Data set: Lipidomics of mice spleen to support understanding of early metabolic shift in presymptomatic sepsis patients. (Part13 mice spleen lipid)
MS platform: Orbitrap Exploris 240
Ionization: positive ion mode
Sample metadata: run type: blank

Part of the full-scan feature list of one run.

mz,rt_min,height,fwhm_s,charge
686.183,3.75,1.1e5,4,1
720.540,3.75,1.0e5,41,3
527.404,3.75,9.1e4,10,-
1072.300,3.75,9.0e4,69,-
669.176,3.75,8.4e4,4,-
593.443,3.75,8.1e4,66,-
521.829,3.75,7.9e4,7,-
571.429,3.75,7.9e4,54,-
1014.253,3.75,7.8e4,45,-
681.997,3.75,6.5e4,5,-
967.318,3.75,6.1e4,9,-
1158.855,3.75,6.1e4,13,2
729.224,3.75,5.8e4,3,-
734.529,3.75,5.5e4,21,-
315.093,3.75,5.2e4,3,-
636.479,3.75,5.1e4,41,-
617.385,3.75,5.1e4,29,2
340.394,3.75,5.0e4,72,-
758.276,3.77,2.0e5,5,1
759.231,3.77,1.5e5,56,-
667.177,3.77,1.3e5,5,-
701.193,3.77,1.3e5,34,3
759.903,3.77,1.0e5,54,-
763.181,3.77,9.5e4,14,-
662.833,3.77,9.1e4,33,-
615.957,3.77,8.2e4,4,-
955.710,3.77,7.5e4,57,-
491.811,3.77,5.6e4,17,-
739.887,3.78,1.2e5,62,1
985.232,3.78,7.6e4,60,-
1043.275,3.78,6.5e4,12,2
725.522,3.78,6.3e4,27,-
1007.724,3.78,6.0e4,56,-
701.862,3.79,1.1e5,29,-
807.244,3.79,6.3e4,6,-
341.353,3.80,9.8e4,3,-
624.138,3.80,5.9e4,50,-
808.242,3.80,5.4e4,5,-
604.456,3.80,5.4e4,21,-
806.243,3.83,6.7e4,6,-
612.162,3.87,1.3e5,5,-
613.163,3.88,8.2e4,7,1
1071.793,3.90,5.5e4,70,1
360.324,3.93,5.4e4,4,-
778.916,3.96,1.4e5,42,-
779.249,4.01,1.0e5,25,-
419.316,4.03,8.9e4,33,-
441.298,4.03,6.3e4,24,-
571.931,4.05,4.8e4,39,-
852.232,4.10,1.3e5,3,1
492.405,4.10,8.6e4,26,-
398.399,4.10,4.8e4,3,-
549.150,4.14,2.0e5,4,1
327.093,4.14,5.6e4,3,-
759.569,4.15,1.3e5,54,-
1130.335,4.15,5.1e4,48,-
993.745,4.15,5.1e4,72,-
519.139,4.16,1.5e5,5,1
964.710,4.20,5.0e4,107,-
852.240,4.26,6.2e4,3,-
779.586,4.26,5.8e4,26,-
853.233,4.26,5.2e4,3,-
854.230,4.26,4.8e4,5,-
798.932,4.28,6.2e4,21,-
673.131,4.32,6.6e4,13,-
674.129,4.32,4.9e4,13,-
744.224,4.34,5.3e4,26,1
695.022,4.34,5.2e4,9,-
639.398,4.34,5.0e4,11,-
817.609,4.35,1.2e5,46,-
797.929,4.35,1.0e5,44,-
1217.400,4.35,5.9e4,23,-
617.466,4.36,7.1e4,39,-
654.211,4.36,6.2e4,6,-
298.082,4.37,1.1e5,9,-
617.160,4.37,7.2e4,9,-
836.626,4.38,9.6e4,6,3
633.093,4.38,8.2e4,7,1
798.263,4.40,1.2e5,50,3
1188.378,4.40,5.8e4,46,-
632.227,4.40,5.4e4,19,-
929.229,4.40,5.2e4,3,-
928.229,4.40,5.2e4,3,-
778.585,4.42,1.3e5,4,-
760.232,4.42,4.8e4,8,-
617.717,4.43,5.7e4,38,-
731.535,4.43,5.0e4,31,-
549.149,4.44,2.0e5,5,1
672.130,4.44,9.5e4,13,-
301.142,4.45,5.2e4,23,-
792.571,4.45,5.0e4,55,-
552.197,4.47,1.4e5,5,1
817.276,4.49,1.0e5,46,-
857.614,4.50,6.9e4,5,1
829.584,4.52,1.7e5,4,1
843.603,4.52,7.5e4,5,1
817.945,4.55,1.0e5,53,-
836.199,4.65,8.1e4,15,1
856.974,4.65,5.6e4,54,-
856.305,4.67,1.1e5,45,-
837.628,4.67,7.1e4,24,-
875.653,4.75,1.3e5,43,-
855.971,4.75,7.5e4,34,-
662.498,4.75,5.0e4,21,-
856.640,4.76,1.0e5,33,-
875.987,4.76,1.0e5,21,-
832.295,4.77,1.4e5,5,1
797.161,4.77,9.4e4,5,1
821.279,4.77,6.1e4,5,-
686.203,4.77,4.9e4,8,-
741.195,4.78,7.5e4,5,1
660.997,4.78,6.4e4,6,2
803.244,4.78,5.4e4,5,-
818.280,4.79,1.8e5,17,1
837.292,4.79,8.8e4,48,-
646.738,4.79,6.9e4,16,-
753.063,4.79,6.4e4,36,-
876.321,4.80,7.0e4,11,-
675.507,4.80,6.8e4,16,-
720.539,4.80,4.8e4,24,-
640.195,4.84,1.4e5,5,1
875.318,4.86,7.6e4,40,-
661.248,4.93,5.7e4,38,2
675.759,4.94,7.0e4,33,-
610.403,4.98,2.2e5,5,1
537.313,4.98,8.0e4,5,1
686.179,5.01,8.9e4,5,1
676.010,5.04,6.9e4,10,-
895.669,5.06,5.9e4,18,-
646.989,5.06,4.9e4,7,-
894.666,5.09,7.9e4,25,-
895.000,5.15,1.1e5,41,-
665.499,5.16,5.3e4,97,2
726.530,5.18,5.3e4,13,-
895.338,5.19,8.3e4,42,-
926.263,5.21,7.4e4,14,1
736.204,5.21,5.4e4,9,-
928.248,5.21,4.9e4,6,1
695.021,5.21,4.9e4,45,-
690.522,5.24,5.8e4,25,-
690.269,5.26,7.6e4,16,-
914.682,5.27,8.0e4,38,-
705.281,5.28,5.6e4,31,-
690.771,5.30,5.7e4,13,-
914.013,5.32,7.9e4,21,3
447.346,5.32,6.1e4,123,-
690.019,5.32,5.1e4,31,-
462.147,5.34,2.0e5,7,1
792.572,5.35,5.2e4,19,-
915.016,5.40,5.7e4,35,-
623.169,5.42,8.6e4,5,1
668.227,5.44,6.9e4,5,-
927.258,5.44,5.2e4,4,1
745.877,5.45,5.3e4,15,-
934.029,5.46,8.1e4,31,-
721.528,5.46,5.2e4,13,-
772.563,5.47,4.9e4,35,-
705.031,5.48,7.0e4,25,-
933.360,5.52,6.5e4,36,-
934.361,5.54,6.8e4,10,-
738.540,5.54,5.7e4,30,-
933.695,5.56,9.3e4,37,-
755.885,5.58,5.2e4,5,-
469.799,5.59,1.2e5,3,-
1000.287,5.59,7.2e4,3,-
999.289,5.59,6.4e4,66,-
731.203,5.59,6.1e4,7,-
1074.307,5.59,5.3e4,26,1
537.148,5.59,5.2e4,165,-
557.850,5.59,5.0e4,7,-
704.780,5.65,9.7e4,26,-
719.290,5.66,9.8e4,26,-
748.381,5.67,5.2e4,15,-
953.042,5.68,9.6e4,25,-
748.214,5.69,5.2e4,27,-
746.149,5.71,7.9e4,13,1
953.376,5.71,6.9e4,22,-
731.035,5.71,5.8e4,11,-
641.196,5.72,1.9e5,6,1
715.215,5.72,1.1e5,7,1
714.216,5.73,1.4e5,9,-
719.037,5.73,6.5e4,50,-
953.710,5.74,5.9e4,30,-
789.575,5.76,6.0e4,12,-
742.245,5.76,5.8e4,5,1
719.791,5.76,5.2e4,29,-
757.719,5.77,5.0e4,25,-
691.179,5.78,9.1e4,9,-
765.057,5.78,6.1e4,14,3
839.624,5.78,5.4e4,23,-
739.887,5.78,5.2e4,32,3
748.148,5.78,5.0e4,15,1
379.014,5.79,1.6e5,3,-
736.542,5.79,1.3e5,3,-
748.543,5.79,1.0e5,6,-
782.571,5.79,8.0e4,9,-
731.535,5.79,7.7e4,6,-
810.604,5.79,6.8e4,22,-
759.568,5.79,6.3e4,50,-
741.043,5.79,6.1e4,14,-
